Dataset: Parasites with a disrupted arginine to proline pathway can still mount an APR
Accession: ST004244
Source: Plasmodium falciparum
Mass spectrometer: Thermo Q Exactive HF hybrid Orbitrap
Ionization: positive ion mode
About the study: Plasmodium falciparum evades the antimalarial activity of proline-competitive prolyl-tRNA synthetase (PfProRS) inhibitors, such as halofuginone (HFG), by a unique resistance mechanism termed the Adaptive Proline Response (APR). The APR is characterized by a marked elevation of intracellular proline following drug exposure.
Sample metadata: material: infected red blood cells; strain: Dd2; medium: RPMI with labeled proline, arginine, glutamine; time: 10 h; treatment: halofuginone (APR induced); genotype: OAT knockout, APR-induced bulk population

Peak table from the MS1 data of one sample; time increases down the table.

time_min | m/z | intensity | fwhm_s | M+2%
5.44 | 216.085 | 1.4e6 | 4 | -
5.45 | 141.000 | 9.2e5 | 4 | -
5.45 | 163.133 | 4.6e5 | 9 | -
5.46 | 284.098 | 9.4e5 | 4 | -
5.47 | 171.149 | 3.8e5 | 21 | -
5.48 | 158.027 | 2.6e6 | 4 | -
5.48 | 216.085 | 1.4e6 | 3 | -
5.49 | 74.096 | 4.8e5 | 20 | -
5.50 | 100.075 | 3.6e6 | 2 | -
5.51 | 158.027 | 2.4e6 | 1 | -
5.51 | 216.085 | 1.4e6 | 4 | -
5.51 | 196.170 | 3.9e6 | 25 | -
5.52 | 100.075 | 3.6e6 | 2 | -
5.52 | 194.154 | 4.1e5 | 62 | -
5.53 | 158.027 | 2.3e6 | 1 | -
5.53 | 74.096 | 4.2e5 | 5 | -
5.54 | 124.087 | 3.9e6 | 2 | -
5.54 | 100.076 | 3.4e6 | 2 | -
5.55 | 776.557 | 3.8e6 | 3 | -
5.55 | 774.541 | 1.2e6 | 3 | -
5.55 | 549.416 | 4.7e5 | 3 | -
5.56 | 174.039 | 4.2e5 | 1 | -
5.57 | 216.085 | 1.1e6 | 1 | -
5.57 | 778.573 | 3.0e6 | 3 | -
5.57 | 780.589 | 2.6e6 | 3 | 14
5.58 | 750.541 | 3.4e6 | 4 | -
5.58 | 748.526 | 1.8e6 | 3 | -
5.59 | 216.085 | 1.3e6 | 1 | -
5.59 | 158.027 | 2.4e6 | 7 | -
5.59 | 174.039 | 1.1e6 | 2 | -
5.59 | 118.065 | 9.0e5 | 2 | -
5.60 | 724.526 | 2.9e6 | 3 | 11
5.60 | 216.085 | 1.0e6 | 2 | -
5.60 | 790.536 | 1.0e6 | 3 | -
5.60 | 199.188 | 6.8e5 | 4 | -
5.60 | 186.222 | 4.7e5 | 2 | -
5.61 | 344.227 | 1.7e6 | 5 | 2
5.61 | 792.552 | 1.7e6 | 3 | -
5.61 | 153.060 | 9.4e5 | 2 | 28
5.61 | 794.568 | 1.5e6 | 3 | 23
5.62 | 174.039 | 1.5e6 | 2 | -
5.62 | 118.065 | 8.6e5 | 1 | -
5.62 | 141.000 | 6.9e5 | 3 | -
5.63 | 764.520 | 3.8e6 | 4 | -
5.63 | 754.573 | 5.1e5 | 4 | 13
5.63 | 153.060 | 7.7e5 | 3 | -
5.63 | 728.558 | 4.4e5 | 3 | -
5.64 | 118.065 | 8.3e5 | 3 | -
5.64 | 730.574 | 5.3e5 | 3 | 17
5.64 | 196.170 | 3.3e6 | 3 | -
5.64 | 100.076 | 3.1e6 | 5 | -
5.65 | 770.567 | 5.5e5 | 3 | -
5.65 | 136.062 | 1.1e6 | 1 | -
5.66 | 100.076 | 3.0e6 | 2 | -
5.66 | 738.506 | 3.8e6 | 3 | -
5.66 | 702.542 | 7.0e5 | 3 | 12
5.67 | 199.188 | 6.0e5 | 4 | -
5.67 | 158.027 | 2.0e6 | 5 | -
5.67 | 141.000 | 7.3e5 | 4 | -
5.68 | 136.062 | 2.1e6 | 2 | -
5.68 | 216.085 | 1.2e6 | 4 | -
5.68 | 196.169 | 3.1e6 | 2 | -
5.70 | 732.553 | 1.4e6 | 3 | 13
5.70 | 730.537 | 8.1e5 | 4 | -
5.71 | 79.837 | 5.0e5 | 3 | -
5.71 | 577.518 | 4.7e5 | 3 | -
5.71 | 79.836 | 6.8e5 | 3 | -
5.72 | 216.085 | 1.0e6 | 2 | -
5.72 | 141.000 | 6.8e5 | 3 | -
5.73 | 196.169 | 3.0e6 | 2 | -
5.73 | 704.521 | 1.7e6 | 4 | 9
5.75 | 702.505 | 3.7e5 | 4 | -
5.75 | 688.490 | 1.1e6 | 3 | -
5.75 | 195.088 | 4.5e5 | 6 | -
5.75 | 74.096 | 4.3e5 | 4 | -
5.76 | 158.027 | 1.8e6 | 2 | -
5.76 | 196.169 | 3.2e6 | 2 | -
5.77 | 692.522 | 9.3e5 | 3 | 11
5.77 | 686.474 | 5.8e5 | 3 | -
5.77 | 284.294 | 4.2e5 | 3 | -
5.78 | 124.087 | 3.1e6 | 2 | -
5.78 | 662.474 | 8.2e5 | 3 | -
5.78 | 339.288 | 7.9e5 | 3 | -
5.78 | 202.216 | 5.2e5 | 3 | -
5.79 | 187.225 | 1.0e6 | 2 | -
5.80 | 158.027 | 2.0e6 | 3 | -
5.80 | 141.000 | 7.6e5 | 3 | -
5.80 | 100.075 | 3.1e6 | 1 | -
5.80 | 788.542 | 2.1e6 | 5 | -
5.80 | 328.320 | 1.5e6 | 5 | 3
5.80 | 790.558 | 1.0e6 | 5 | 9
5.80 | 593.441 | 3.8e5 | 3 | -
5.81 | 279.093 | 9.7e5 | 53 | -
5.81 | 786.526 | 7.5e5 | 5 | -
5.82 | 196.169 | 3.6e6 | 3 | -
5.82 | 256.299 | 3.9e5 | 6 | -
5.82 | 141.000 | 7.2e5 | 2 | -
5.83 | 100.075 | 3.5e6 | 2 | -
5.83 | 256.263 | 8.0e5 | 4 | -
5.83 | 163.133 | 4.4e5 | 7 | -
